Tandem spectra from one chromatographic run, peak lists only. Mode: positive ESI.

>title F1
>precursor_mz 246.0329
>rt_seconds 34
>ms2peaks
{84.0417, 9}
{118.0873, 18}
{121.1028, 4}
{134.0099, 3}
{135.0776, 3}
{140.0715, 5}
{144.0407, 3}
{152.0687, 3}
{156.1038, 4}
{162.0726, 4}
{167.0706, 3}
{184.0949, 9}
{186.0101, 4}
{200.0867, 3}
{202.1528, 3}
{219.0027, 5}
{230.1014, 7}
{246.0347, 100}
END

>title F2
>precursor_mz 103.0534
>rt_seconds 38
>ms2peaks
{77.0342, 10}
{103.0531, 100}
END

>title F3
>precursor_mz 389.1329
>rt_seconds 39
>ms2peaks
{107.0456, 4}
{120.0788, 91}
{129.0645, 5}
{161.0908, 4}
{162.0588, 8}
{166.0844, 100}
{167.0859, 11}
{173.9211, 5}
{195.1202, 4}
{206.0447, 5}
{207.9438, 4}
{217.1016, 4}
{224.0499, 7}
{238.0591, 4}
{246.0467, 7}
{267.8502, 6}
{328.0041, 4}
{372.1834, 4}
END

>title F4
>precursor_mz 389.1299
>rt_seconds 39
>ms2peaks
{120.0809, 48}
{121.0789, 5}
{131.0453, 13}
{146.0717, 5}
{149.0567, 7}
{162.0545, 12}
{166.0852, 100}
{167.0873, 5}
{213.9668, 5}
{215.9069, 5}
{224.0556, 5}
{225.0972, 5}
{248.1720, 5}
{254.1154, 6}
{288.0537, 5}
{337.9785, 5}
{365.9457, 5}
{371.1451, 5}
END

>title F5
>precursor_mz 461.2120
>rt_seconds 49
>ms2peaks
{161.9814, 7}
{174.0115, 17}
{174.1241, 6}
{189.1265, 9}
{224.0860, 8}
{233.1543, 7}
{242.0993, 100}
{243.0950, 10}
{253.0621, 7}
{271.9507, 7}
{281.0355, 8}
{283.0605, 6}
{284.9903, 8}
{300.7779, 7}
{331.2207, 8}
{341.2113, 6}
{427.1003, 8}
{444.9982, 7}
END

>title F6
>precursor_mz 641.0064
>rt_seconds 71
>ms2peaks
{105.1183, 63}
{140.9547, 61}
{404.1183, 51}
{423.0320, 43}
{463.0147, 59}
{490.7911, 63}
{502.1016, 35}
{532.4579, 45}
{547.9749, 51}
{550.2079, 45}
{581.7769, 53}
{588.0208, 59}
{603.0217, 67}
{604.4053, 47}
{613.7944, 65}
{623.7383, 43}
{636.0317, 37}
{641.0096, 100}
END

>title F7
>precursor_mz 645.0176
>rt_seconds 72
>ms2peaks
{267.2050, 35}
{279.1307, 32}
{290.9716, 56}
{337.0518, 44}
{400.0416, 33}
{418.0013, 36}
{439.4539, 25}
{482.8293, 25}
{485.5868, 31}
{494.3821, 31}
{500.0932, 26}
{503.9814, 53}
{521.0242, 43}
{539.9011, 32}
{545.0807, 29}
{641.5262, 42}
{642.4848, 47}
{645.0085, 100}
END

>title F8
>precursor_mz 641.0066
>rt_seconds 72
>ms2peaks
{125.9761, 80}
{208.1052, 78}
{238.9353, 61}
{245.9320, 63}
{257.1173, 56}
{268.0147, 59}
{290.9317, 80}
{333.1784, 71}
{373.0690, 73}
{423.8839, 80}
{508.5811, 85}
{541.9901, 63}
{551.3126, 93}
{589.3855, 80}
{591.1856, 59}
{594.9169, 73}
{597.1118, 68}
{640.9974, 100}
END

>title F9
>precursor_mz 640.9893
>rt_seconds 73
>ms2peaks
{155.1201, 74}
{207.0143, 85}
{232.9285, 74}
{294.9004, 74}
{315.9879, 74}
{390.9702, 91}
{417.0248, 94}
{471.1060, 68}
{473.1151, 82}
{474.0236, 74}
{499.9478, 82}
{521.9947, 71}
{531.5975, 74}
{538.1422, 82}
{547.9355, 97}
{558.2044, 100}
{602.0249, 91}
{622.0268, 79}
END

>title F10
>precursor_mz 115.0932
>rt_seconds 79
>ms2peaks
{90.9445, 100}
{97.0664, 54}
{115.0917, 98}
END

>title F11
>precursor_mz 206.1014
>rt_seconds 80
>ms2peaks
{116.9314, 4}
{117.0692, 3}
{118.0665, 6}
{121.0538, 3}
{122.9520, 3}
{132.0771, 5}
{142.0680, 6}
{143.0663, 7}
{144.0798, 10}
{146.0589, 49}
{146.0993, 3}
{149.1272, 3}
{159.0937, 17}
{160.0935, 5}
{170.0379, 3}
{188.0700, 100}
{189.0752, 10}
END

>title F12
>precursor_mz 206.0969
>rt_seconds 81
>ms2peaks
{103.0307, 7}
{117.0540, 7}
{118.0624, 4}
{119.0667, 7}
{132.0788, 8}
{134.0573, 6}
{140.0511, 3}
{146.0586, 74}
{147.0538, 5}
{159.0906, 12}
{160.0780, 9}
{170.0548, 3}
{188.0360, 6}
{188.0719, 100}
{189.0752, 16}
{194.9934, 8}
END

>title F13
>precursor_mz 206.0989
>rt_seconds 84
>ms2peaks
{85.0266, 3}
{115.0506, 6}
{118.0621, 9}
{119.0671, 4}
{121.1008, 3}
{130.0621, 6}
{132.0769, 9}
{143.0751, 6}
{144.0790, 18}
{146.0592, 32}
{147.0603, 5}
{159.0883, 10}
{163.0476, 3}
{170.0596, 7}
{188.0300, 4}
{188.0699, 100}
{189.0716, 14}
{190.0819, 4}
END

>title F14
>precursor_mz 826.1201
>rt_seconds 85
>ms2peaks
{90.9756, 6}
{188.0698, 41}
{205.0919, 18}
{206.1028, 5}
{397.8985, 8}
{426.9869, 6}
{460.9776, 6}
{477.9830, 8}
{503.0843, 6}
{602.0074, 8}
{622.0343, 100}
{623.0353, 10}
{668.0377, 7}
{702.3226, 9}
{707.0403, 8}
{740.0676, 5}
{744.5562, 7}
{747.0098, 6}
END

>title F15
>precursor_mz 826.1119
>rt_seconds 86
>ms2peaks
{146.0575, 5}
{188.0719, 17}
{189.0731, 8}
{205.0986, 35}
{206.9689, 5}
{229.9223, 5}
{245.9272, 5}
{289.9087, 7}
{402.1860, 6}
{433.9695, 6}
{457.9810, 5}
{475.9987, 5}
{528.5052, 5}
{540.0031, 15}
{542.9581, 7}
{622.0229, 100}
{623.0387, 28}
{718.6556, 6}
END

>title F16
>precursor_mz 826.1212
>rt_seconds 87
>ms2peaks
{184.0721, 4}
{188.0680, 22}
{205.0689, 5}
{205.0940, 6}
{206.1000, 4}
{312.9026, 6}
{419.0878, 5}
{475.9881, 8}
{477.9859, 6}
{478.9418, 4}
{540.0051, 5}
{558.0085, 5}
{622.0263, 100}
{623.0365, 14}
{646.5353, 4}
{686.9409, 4}
{798.0623, 4}
{809.2124, 4}
END

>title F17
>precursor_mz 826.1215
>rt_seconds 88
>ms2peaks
{149.9520, 6}
{185.9507, 5}
{187.8937, 4}
{188.0697, 13}
{189.0729, 11}
{205.0984, 17}
{206.0951, 5}
{310.8068, 5}
{372.9511, 4}
{373.9697, 6}
{455.9821, 6}
{463.3882, 4}
{475.9946, 6}
{537.7912, 5}
{540.0048, 6}
{612.4788, 6}
{622.0301, 100}
{623.0304, 15}
END

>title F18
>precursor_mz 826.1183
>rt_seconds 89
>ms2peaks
{143.0693, 12}
{186.9674, 9}
{188.0669, 31}
{205.0952, 49}
{206.0772, 11}
{237.0712, 7}
{246.9211, 8}
{249.9419, 8}
{350.2558, 7}
{413.9609, 8}
{427.9784, 9}
{438.9431, 7}
{476.0080, 7}
{540.0157, 10}
{558.0163, 6}
{622.0269, 100}
{623.0408, 10}
{788.2367, 6}
END

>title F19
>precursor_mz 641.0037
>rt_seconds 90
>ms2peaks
{83.9053, 46}
{175.0356, 66}
{254.9229, 66}
{262.0180, 69}
{362.1510, 77}
{406.9084, 54}
{438.5265, 69}
{452.4889, 74}
{456.1536, 80}
{482.9006, 86}
{504.1151, 83}
{527.9615, 66}
{534.9505, 89}
{553.1137, 77}
{565.0399, 49}
{602.0275, 100}
{609.2408, 54}
{624.8166, 60}
END

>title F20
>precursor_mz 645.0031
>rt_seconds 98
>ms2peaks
{141.0897, 35}
{296.7740, 19}
{313.0645, 20}
{321.9315, 17}
{324.8195, 19}
{329.0517, 24}
{359.0351, 18}
{406.8611, 24}
{434.9713, 25}
{463.8624, 27}
{467.9929, 24}
{491.1009, 19}
{545.1807, 17}
{563.5846, 22}
{622.9727, 25}
{641.5009, 49}
{643.1599, 23}
{645.0126, 100}
END

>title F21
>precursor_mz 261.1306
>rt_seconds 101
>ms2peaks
{84.0459, 2}
{86.0966, 6}
{87.1026, 1}
{129.0615, 1}
{130.0448, 1}
{131.0001, 1}
{132.1002, 11}
{198.1133, 4}
{205.0786, 1}
{225.1049, 1}
{233.0725, 1}
{245.1299, 1}
{261.1291, 100}
END

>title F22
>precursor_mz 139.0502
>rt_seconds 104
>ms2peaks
{94.0656, 10}
{103.0229, 8}
{114.9731, 8}
{118.9988, 6}
{124.0489, 11}
{126.0438, 23}
{135.0470, 11}
{139.0508, 100}
END

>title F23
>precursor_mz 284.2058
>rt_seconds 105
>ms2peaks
{89.0546, 9}
{110.0700, 9}
{121.0613, 10}
{124.0856, 8}
{137.0804, 7}
{138.8827, 12}
{143.1015, 7}
{147.0656, 7}
{165.0750, 8}
{177.1129, 10}
{187.1550, 9}
{192.0938, 8}
{195.1211, 9}
{239.1482, 100}
{253.1211, 8}
{263.1139, 11}
{267.1053, 19}
{267.1405, 13}
END

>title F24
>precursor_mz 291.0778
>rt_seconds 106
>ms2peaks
{141.0948, 10}
{142.0222, 9}
{151.0207, 8}
{159.0238, 11}
{159.0773, 9}
{160.9890, 8}
{177.0404, 20}
{203.0511, 9}
{218.1239, 7}
{222.0252, 9}
{230.0643, 15}
{231.0822, 8}
{237.9706, 10}
{249.0491, 12}
{254.0474, 12}
{277.1200, 14}
{287.9363, 8}
{289.0869, 100}
END

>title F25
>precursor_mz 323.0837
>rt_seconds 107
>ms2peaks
{120.0793, 9}
{135.1131, 8}
{145.0144, 9}
{150.0607, 7}
{163.0233, 12}
{184.9386, 7}
{189.0436, 14}
{207.0510, 29}
{207.1148, 9}
{228.1006, 9}
{231.0525, 8}
{233.0672, 33}
{251.0829, 25}
{277.0912, 100}
{278.0957, 14}
{295.1082, 30}
{321.1520, 26}
{321.1812, 14}
END

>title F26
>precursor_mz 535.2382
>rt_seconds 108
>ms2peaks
{127.0483, 6}
{165.0479, 7}
{187.0739, 7}
{222.0060, 6}
{229.1025, 8}
{261.1258, 36}
{262.1232, 8}
{297.0911, 100}
{298.0938, 26}
{299.0784, 7}
{318.1172, 6}
{337.0584, 5}
{371.0428, 6}
{403.0405, 8}
{403.1662, 9}
{469.2368, 7}
{511.8904, 6}
{533.0809, 5}
END

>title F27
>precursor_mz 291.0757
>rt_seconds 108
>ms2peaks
{90.0535, 10}
{133.0181, 13}
{140.9640, 9}
{153.9953, 8}
{159.0734, 13}
{162.0904, 9}
{177.0443, 7}
{188.0907, 7}
{195.0612, 10}
{200.0684, 7}
{203.0861, 8}
{231.0748, 13}
{233.0649, 7}
{248.9461, 9}
{266.1020, 7}
{268.9137, 9}
{289.0871, 94}
{291.0789, 100}
END

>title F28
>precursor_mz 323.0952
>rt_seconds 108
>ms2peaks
{120.0722, 5}
{145.0145, 7}
{152.0576, 5}
{157.0141, 5}
{159.0773, 5}
{166.0620, 5}
{189.0412, 6}
{207.0520, 18}
{211.8441, 6}
{233.0588, 8}
{248.0869, 7}
{248.1378, 6}
{251.0754, 5}
{277.0934, 100}
{278.0995, 6}
{295.1061, 8}
{321.1562, 7}
{323.0971, 8}
END

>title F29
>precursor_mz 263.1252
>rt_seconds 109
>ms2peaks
{86.0937, 1}
{119.0547, 1}
{120.0821, 1}
{144.0781, 1}
{155.0711, 1}
{183.0631, 2}
{189.0689, 2}
{201.9807, 1}
{226.1855, 2}
{227.1280, 1}
{240.0128, 2}
{251.8271, 1}
{258.0288, 1}
{261.1297, 100}
END

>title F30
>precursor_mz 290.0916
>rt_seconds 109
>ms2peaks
{90.9682, 25}
{115.0057, 17}
{130.0629, 16}
{130.0851, 25}
{131.0800, 15}
{132.1029, 24}
{133.0131, 34}
{143.1153, 11}
{169.0624, 17}
{183.0858, 11}
{195.0339, 15}
{207.0957, 16}
{227.0992, 13}
{228.0878, 15}
{243.0938, 14}
{251.0761, 26}
{252.9091, 14}
{290.0928, 100}
END

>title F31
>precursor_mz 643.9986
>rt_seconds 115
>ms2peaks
{166.0991, 11}
{290.9222, 6}
{301.1379, 10}
{346.0762, 7}
{395.9725, 9}
{457.9687, 12}
{462.9037, 8}
{469.0651, 8}
{476.0009, 7}
{479.9444, 8}
{516.6663, 10}
{536.8822, 12}
{557.1499, 7}
{591.9995, 9}
{602.0234, 9}
{626.6442, 7}
{641.4683, 8}
{644.0060, 100}
END

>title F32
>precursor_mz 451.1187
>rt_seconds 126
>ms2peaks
{106.0171, 7}
{130.0871, 7}
{131.0903, 7}
{147.1127, 14}
{187.1090, 7}
{197.0547, 7}
{214.0602, 6}
{234.1162, 7}
{252.0702, 7}
{323.1446, 10}
{324.8086, 7}
{329.1113, 6}
{332.1713, 8}
{371.1679, 7}
{430.9917, 11}
{436.7932, 7}
{448.2044, 12}
{451.1188, 100}
END

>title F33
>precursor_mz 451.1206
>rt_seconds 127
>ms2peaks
{84.0789, 4}
{123.0439, 6}
{132.1024, 5}
{212.1046, 5}
{234.0553, 6}
{239.9528, 4}
{243.1263, 9}
{277.0973, 5}
{329.0540, 5}
{331.1623, 6}
{331.2131, 4}
{354.0901, 4}
{371.1583, 5}
{386.2533, 4}
{393.9778, 4}
{411.9691, 6}
{449.2405, 7}
{451.1208, 100}
END

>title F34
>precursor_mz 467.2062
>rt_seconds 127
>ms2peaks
{131.0648, 8}
{171.0126, 9}
{176.0398, 11}
{215.0945, 8}
{221.0141, 10}
{232.1012, 14}
{275.1891, 7}
{277.0971, 9}
{279.0967, 8}
{286.9296, 8}
{299.1465, 19}
{305.1556, 31}
{309.0307, 11}
{341.2360, 8}
{348.3423, 7}
{368.0995, 7}
{465.1407, 62}
{467.2091, 100}
END

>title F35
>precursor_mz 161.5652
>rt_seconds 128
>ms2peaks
{100.9896, 17}
{102.9001, 10}
{104.0300, 16}
{112.9872, 14}
{113.0359, 66}
{113.9627, 9}
{117.0678, 14}
{119.0024, 13}
{119.0893, 21}
{126.0428, 98}
{127.0448, 16}
{133.0664, 8}
{137.0110, 10}
{139.0507, 100}
{140.0501, 12}
{145.0155, 19}
{148.0189, 12}
{148.0558, 41}
END

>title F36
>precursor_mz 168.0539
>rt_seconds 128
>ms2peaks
{84.9593, 11}
{100.9880, 6}
{117.0371, 7}
{121.0343, 9}
{123.0913, 4}
{124.0918, 6}
{125.9831, 14}
{133.0138, 6}
{134.0769, 8}
{139.0505, 19}
{139.9989, 8}
{144.9823, 6}
{146.0424, 11}
{147.0328, 8}
{148.0560, 13}
{159.0338, 6}
{168.0530, 100}
END

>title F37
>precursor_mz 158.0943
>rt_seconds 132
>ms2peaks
{106.9940, 21}
{114.0899, 7}
{115.0545, 7}
{115.9589, 7}
{116.9738, 13}
{117.9511, 10}
{125.0023, 13}
{130.0701, 10}
{131.0836, 9}
{143.0656, 13}
{158.0949, 100}
END

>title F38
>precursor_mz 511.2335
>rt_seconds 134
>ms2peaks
{158.0833, 6}
{178.0544, 5}
{189.1321, 5}
{204.0880, 6}
{239.1310, 5}
{249.1001, 7}
{349.1813, 10}
{355.0944, 5}
{362.0487, 5}
{363.2645, 8}
{396.2176, 7}
{433.2068, 6}
{448.1224, 7}
{490.1830, 7}
{492.2426, 6}
{508.1726, 9}
{509.1644, 19}
{511.2367, 100}
END

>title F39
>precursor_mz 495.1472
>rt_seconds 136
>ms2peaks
{85.0304, 3}
{139.0758, 5}
{156.0850, 4}
{180.1021, 7}
{189.1285, 3}
{240.0393, 3}
{243.1387, 3}
{253.1036, 4}
{317.1738, 3}
{321.1579, 3}
{371.1003, 3}
{375.1975, 11}
{385.9956, 3}
{394.2006, 4}
{424.1668, 3}
{482.4732, 3}
{493.1624, 4}
{495.1484, 100}
END

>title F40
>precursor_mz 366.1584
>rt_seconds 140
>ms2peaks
{174.0189, 8}
{183.0758, 9}
{207.0581, 25}
{221.1241, 8}
{226.1509, 9}
{233.0630, 13}
{240.1286, 8}
{277.0923, 18}
{321.2042, 7}
{323.2134, 6}
{339.2232, 8}
{340.1389, 6}
{346.1300, 6}
{347.1595, 9}
{349.1693, 8}
{363.1613, 15}
{364.1655, 40}
{366.1567, 100}
END

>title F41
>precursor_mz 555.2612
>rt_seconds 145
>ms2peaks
{120.0548, 6}
{179.0828, 5}
{196.0675, 5}
{307.1208, 5}
{317.0070, 5}
{317.1120, 5}
{347.0931, 6}
{348.2627, 5}
{365.1513, 5}
{385.0810, 5}
{388.9124, 5}
{393.2079, 30}
{506.9478, 5}
{509.6808, 5}
{538.3072, 6}
{553.1878, 47}
{553.3224, 6}
{555.2641, 100}
END

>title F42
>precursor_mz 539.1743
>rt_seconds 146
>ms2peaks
{239.0864, 3}
{243.0872, 3}
{244.1030, 2}
{303.0670, 2}
{309.1295, 2}
{377.1426, 16}
{378.1497, 5}
{419.1833, 2}
{419.2214, 10}
{420.2242, 2}
{437.2395, 2}
{438.2394, 2}
{516.8219, 2}
{517.1649, 2}
{523.2668, 2}
{536.2205, 2}
{537.1925, 2}
{539.1732, 100}
END

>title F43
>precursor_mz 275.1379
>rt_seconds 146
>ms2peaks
{116.0698, 7}
{129.0979, 9}
{130.0643, 13}
{152.0394, 7}
{158.0149, 10}
{159.0915, 7}
{160.0821, 6}
{168.0769, 7}
{180.0311, 6}
{182.1180, 7}
{184.0722, 13}
{202.0487, 11}
{205.0638, 6}
{234.9510, 8}
{240.0502, 7}
{242.1855, 7}
{264.0971, 6}
{275.1365, 100}
END

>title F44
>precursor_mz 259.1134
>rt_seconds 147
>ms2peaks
{110.0889, 4}
{130.0671, 8}
{150.0682, 6}
{170.0596, 7}
{188.0432, 5}
{207.0992, 5}
{210.1002, 4}
{212.0609, 5}
{213.9736, 6}
{229.1302, 8}
{231.0902, 7}
{255.9351, 4}
{259.1144, 100}
END

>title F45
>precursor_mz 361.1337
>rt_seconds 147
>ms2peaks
{102.0555, 41}
{161.1050, 46}
{172.0647, 51}
{173.1230, 49}
{201.0867, 42}
{206.0398, 72}
{219.1511, 88}
{229.1294, 80}
{240.1180, 51}
{244.9281, 41}
{245.0941, 100}
{260.1532, 54}
{275.1089, 48}
{283.1175, 54}
{305.1509, 55}
{328.1565, 41}
{341.1801, 59}
{359.2463, 49}
END

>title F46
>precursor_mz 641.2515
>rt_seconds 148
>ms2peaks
{89.0586, 13}
{133.0838, 25}
{156.0103, 15}
{177.1103, 13}
{195.1239, 1}
{221.1375, 3}
{239.1506, 2}
{265.1614, 2}
{271.0312, 10}
{272.0266, 2}
{283.1721, 1}
{327.2007, 2}
{353.2196, 1}
{371.2268, 100}
{372.2290, 18}
{373.2304, 4}
{374.2339, 1}
END

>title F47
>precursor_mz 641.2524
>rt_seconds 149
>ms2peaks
{89.0586, 21}
{133.0844, 26}
{134.0885, 2}
{156.0094, 10}
{157.0115, 1}
{177.1112, 13}
{178.1116, 1}
{221.1365, 3}
{271.0310, 13}
{272.0316, 1}
{273.0283, 1}
{327.1986, 2}
{371.2263, 100}
{372.2312, 19}
{373.2311, 3}
END

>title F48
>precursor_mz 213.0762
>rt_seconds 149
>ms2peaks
{115.9484, 10}
{116.9608, 19}
{123.0671, 13}
{126.0427, 10}
{137.0326, 19}
{139.0510, 16}
{147.0383, 19}
{152.0587, 10}
{152.1084, 10}
{159.0464, 13}
{160.9875, 15}
{161.0643, 23}
{178.1142, 19}
{178.9967, 12}
{191.0586, 22}
{196.1277, 13}
{205.0137, 39}
{213.0727, 100}
END

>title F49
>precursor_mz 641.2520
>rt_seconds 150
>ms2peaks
{87.0398, 1}
{89.0587, 20}
{90.0615, 2}
{133.0848, 25}
{134.0883, 2}
{156.0089, 13}
{177.1106, 9}
{178.1130, 1}
{221.1363, 3}
{265.1660, 1}
{271.0305, 12}
{272.0344, 2}
{283.1725, 2}
{327.1987, 3}
{371.2260, 100}
{372.2302, 15}
{373.2277, 2}
{409.1719, 1}
END

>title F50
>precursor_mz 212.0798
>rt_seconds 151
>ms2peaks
{124.0761, 6}
{131.0822, 4}
{133.1008, 25}
{139.0503, 20}
{146.0406, 5}
{147.1183, 4}
{148.0541, 7}
{151.0813, 3}
{151.1091, 29}
{161.0638, 20}
{165.1261, 3}
{175.1123, 3}
{177.0573, 4}
{183.0773, 14}
{190.0692, 4}
{191.0674, 4}
{193.1205, 10}
{212.0789, 100}
END

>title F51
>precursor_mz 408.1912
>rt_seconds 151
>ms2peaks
{349.1827, 54}
{350.1852, 9}
{408.1909, 100}
END

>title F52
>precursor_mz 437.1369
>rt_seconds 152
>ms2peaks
{111.0773, 4}
{185.1014, 3}
{193.1256, 4}
{214.1530, 4}
{215.0855, 3}
{221.0655, 5}
{232.0795, 4}
{235.1317, 3}
{241.0894, 3}
{251.1189, 5}
{259.0884, 3}
{281.0862, 4}
{379.1259, 14}
{382.1275, 4}
{417.1895, 4}
{418.2570, 3}
{435.2245, 10}
{437.1374, 100}
END

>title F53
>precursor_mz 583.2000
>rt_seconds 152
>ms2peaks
{88.0360, 3}
{120.0680, 3}
{178.0720, 3}
{230.0146, 3}
{233.1145, 3}
{239.0913, 4}
{305.1592, 4}
{350.1213, 3}
{463.1507, 2}
{463.2509, 10}
{481.2615, 6}
{495.1604, 3}
{518.8925, 3}
{560.6830, 3}
{567.2650, 4}
{581.1764, 4}
{581.3513, 2}
{583.2013, 100}
END

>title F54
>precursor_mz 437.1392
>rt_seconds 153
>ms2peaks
{125.0505, 9}
{149.0720, 7}
{180.0293, 10}
{199.0268, 8}
{209.1216, 7}
{233.0661, 9}
{237.8980, 8}
{247.0898, 7}
{250.0789, 8}
{292.1316, 7}
{323.0707, 7}
{349.1819, 11}
{382.1917, 8}
{395.1100, 10}
{420.0444, 7}
{427.1510, 7}
{435.2214, 78}
{437.1385, 100}
END

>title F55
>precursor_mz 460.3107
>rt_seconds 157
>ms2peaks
{89.0594, 26}
{133.0856, 13}
{134.0822, 4}
{171.0418, 4}
{177.1117, 12}
{189.0267, 5}
{191.0905, 4}
{195.0602, 6}
{221.1391, 8}
{310.2055, 5}
{313.2047, 4}
{370.2006, 4}
{415.2540, 69}
{416.2519, 15}
{417.2584, 10}
{439.2069, 15}
{440.2093, 8}
{460.3129, 100}
END

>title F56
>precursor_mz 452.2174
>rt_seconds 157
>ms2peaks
{393.2090, 68}
{394.2120, 9}
{452.2177, 100}
END

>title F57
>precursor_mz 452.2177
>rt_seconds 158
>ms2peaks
{393.2089, 72}
{394.2128, 11}
{452.2177, 100}
END

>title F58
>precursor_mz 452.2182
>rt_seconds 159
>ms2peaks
{393.2084, 72}
{394.2109, 13}
{452.2176, 100}
END

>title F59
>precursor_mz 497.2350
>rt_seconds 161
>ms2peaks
{112.1106, 3}
{129.1363, 2}
{155.1178, 7}
{156.1202, 2}
{211.0718, 2}
{225.0904, 11}
{226.0919, 2}
{239.1060, 2}
{253.0823, 2}
{350.1722, 2}
{421.2076, 2}
{452.2535, 4}
{466.2689, 14}
{467.2805, 3}
{478.2720, 3}
{479.2704, 3}
{495.2963, 100}
{497.2356, 92}
END

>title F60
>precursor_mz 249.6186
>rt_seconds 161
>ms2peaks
{113.0694, 7}
{145.0159, 40}
{152.0580, 8}
{161.0637, 41}
{163.0280, 17}
{183.0768, 28}
{189.0428, 31}
{196.0851, 7}
{205.0886, 39}
{207.0522, 49}
{208.0545, 8}
{210.0664, 13}
{225.0898, 48}
{226.0911, 9}
{227.1044, 100}
{229.1995, 22}
{231.0506, 8}
{233.0683, 42}
END

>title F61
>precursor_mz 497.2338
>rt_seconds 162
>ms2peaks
{129.1387, 2}
{155.1186, 4}
{171.1487, 1}
{211.0717, 2}
{225.0908, 6}
{226.0931, 1}
{253.0815, 2}
{271.0941, 2}
{421.2101, 2}
{437.2350, 2}
{452.2566, 2}
{466.2680, 6}
{467.2713, 2}
{478.2701, 3}
{495.1757, 1}
{495.2419, 13}
{495.2968, 46}
{497.2357, 100}
END

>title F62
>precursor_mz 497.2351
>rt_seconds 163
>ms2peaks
{225.0897, 1}
{437.2354, 13}
{438.2404, 3}
{495.2404, 100}
{495.2953, 7}
{497.2375, 24}
END

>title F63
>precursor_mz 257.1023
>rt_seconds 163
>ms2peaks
{114.9465, 20}
{126.0443, 23}
{138.0304, 43}
{147.0376, 100}
{160.0449, 48}
{161.0647, 45}
{178.9977, 34}
{182.0577, 29}
{183.0775, 35}
{203.0149, 22}
{205.0136, 75}
{205.0863, 41}
{207.0541, 20}
{233.0775, 20}
{235.0879, 43}
{239.1485, 20}
{249.0412, 24}
{257.1035, 77}
END

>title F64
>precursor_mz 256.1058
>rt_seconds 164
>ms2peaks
{139.0498, 17}
{146.0363, 8}
{147.0368, 32}
{151.0723, 7}
{160.0433, 10}
{161.0607, 13}
{174.0700, 8}
{178.9975, 10}
{182.0573, 11}
{183.0841, 12}
{196.0917, 7}
{205.0134, 10}
{205.0897, 31}
{207.0485, 11}
{227.1027, 22}
{233.0696, 13}
{234.1046, 6}
{256.1049, 100}
END

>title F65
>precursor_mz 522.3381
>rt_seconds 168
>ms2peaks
{87.0431, 3}
{89.0587, 43}
{131.0692, 2}
{133.0845, 45}
{134.0876, 3}
{177.1107, 20}
{221.1368, 8}
{265.1628, 4}
{271.1299, 7}
{309.1887, 3}
{353.2185, 2}
{415.2520, 2}
{459.2794, 3}
{503.3059, 100}
{504.3090, 23}
{505.3109, 5}
{520.3325, 91}
{522.3378, 5}
END

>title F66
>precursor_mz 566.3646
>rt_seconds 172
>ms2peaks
{87.0432, 3}
{89.0587, 37}
{90.0617, 2}
{131.0692, 2}
{133.0845, 37}
{134.0877, 3}
{177.1106, 15}
{221.1367, 4}
{265.1625, 3}
{293.1432, 3}
{309.1891, 2}
{353.2166, 2}
{503.3042, 2}
{547.3322, 65}
{548.3356, 17}
{549.3379, 3}
{564.3588, 100}
{566.3647, 5}
END

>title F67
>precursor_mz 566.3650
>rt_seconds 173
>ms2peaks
{87.0433, 3}
{89.0588, 35}
{90.0625, 2}
{131.0685, 2}
{133.0846, 35}
{134.0883, 2}
{175.0951, 2}
{177.1107, 14}
{221.1367, 4}
{265.1644, 3}
{293.1430, 3}
{309.1883, 2}
{353.2147, 2}
{547.3327, 65}
{548.3350, 16}
{549.3376, 3}
{564.3589, 100}
{566.3654, 6}
END

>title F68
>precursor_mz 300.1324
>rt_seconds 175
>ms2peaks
{117.0383, 11}
{137.0392, 7}
{138.0298, 10}
{145.0199, 14}
{146.0431, 9}
{163.0292, 8}
{168.0517, 11}
{174.0701, 11}
{178.9972, 8}
{193.1393, 7}
{196.0839, 10}
{203.0732, 15}
{204.0730, 21}
{207.0532, 12}
{247.0989, 9}
{249.1144, 13}
{283.1046, 7}
{300.1344, 100}
END

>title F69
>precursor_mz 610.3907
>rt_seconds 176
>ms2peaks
{87.0431, 3}
{89.0586, 31}
{90.0619, 1}
{131.0687, 1}
{133.0845, 30}
{134.0883, 2}
{175.0946, 1}
{177.1104, 11}
{178.1133, 1}
{221.1362, 3}
{265.1638, 2}
{309.1889, 1}
{353.2155, 1}
{591.3586, 46}
{592.3619, 12}
{593.3641, 3}
{608.3853, 100}
{610.3911, 6}
END

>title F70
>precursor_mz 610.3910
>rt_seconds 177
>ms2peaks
{87.0434, 3}
{89.0588, 30}
{90.0622, 1}
{131.0689, 2}
{133.0846, 30}
{134.0877, 2}
{177.1109, 12}
{178.1134, 1}
{221.1371, 3}
{265.1623, 2}
{309.1920, 1}
{315.1553, 2}
{353.2155, 1}
{591.3586, 47}
{592.3616, 12}
{593.3661, 3}
{608.3855, 100}
{610.3923, 6}
END

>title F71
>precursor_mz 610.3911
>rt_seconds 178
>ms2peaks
{87.0435, 2}
{89.0587, 27}
{131.0687, 1}
{133.0847, 29}
{134.0881, 2}
{175.0944, 1}
{177.1108, 11}
{221.1362, 3}
{265.1625, 2}
{309.1896, 1}
{353.2152, 1}
{547.3333, 1}
{591.3582, 43}
{592.3611, 11}
{593.3647, 3}
{608.3852, 100}
{610.3905, 6}
END

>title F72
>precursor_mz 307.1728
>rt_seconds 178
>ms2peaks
{79.9032, 7}
{89.0583, 100}
{90.0611, 9}
{124.0794, 12}
{133.0844, 57}
{136.0730, 27}
{138.0900, 32}
{144.0758, 39}
{152.0690, 8}
{164.0698, 93}
{165.0751, 11}
{166.0843, 7}
{174.9819, 10}
{177.1118, 17}
{182.0818, 35}
{188.1028, 16}
{193.0659, 12}
{289.1442, 13}
END

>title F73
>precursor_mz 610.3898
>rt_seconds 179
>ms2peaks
{87.0425, 3}
{89.0588, 30}
{90.0617, 1}
{131.0694, 2}
{133.0844, 33}
{134.0869, 2}
{175.0967, 1}
{177.1105, 11}
{221.1375, 4}
{265.1612, 1}
{309.1907, 2}
{503.3139, 1}
{547.3339, 1}
{591.3577, 43}
{592.3624, 11}
{593.3621, 2}
{608.3853, 100}
{610.3918, 6}
END

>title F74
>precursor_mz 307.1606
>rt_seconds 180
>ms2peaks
{86.0929, 5}
{89.0462, 4}
{113.1320, 4}
{122.0595, 4}
{124.0752, 11}
{126.0907, 8}
{136.0736, 47}
{137.0711, 7}
{138.0919, 28}
{152.0717, 9}
{164.0694, 100}
{165.0741, 8}
{166.0875, 7}
{170.0777, 7}
{182.0800, 33}
{183.0841, 5}
{271.0418, 4}
{289.1454, 15}
END

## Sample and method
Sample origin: Homo sapiens
MS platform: maXis
Study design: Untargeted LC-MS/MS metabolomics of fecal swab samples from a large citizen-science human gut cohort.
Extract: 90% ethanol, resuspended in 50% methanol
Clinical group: unhealthy (not otherwise specified)
Material: feces
Dataset: AmericanGut3K dataset
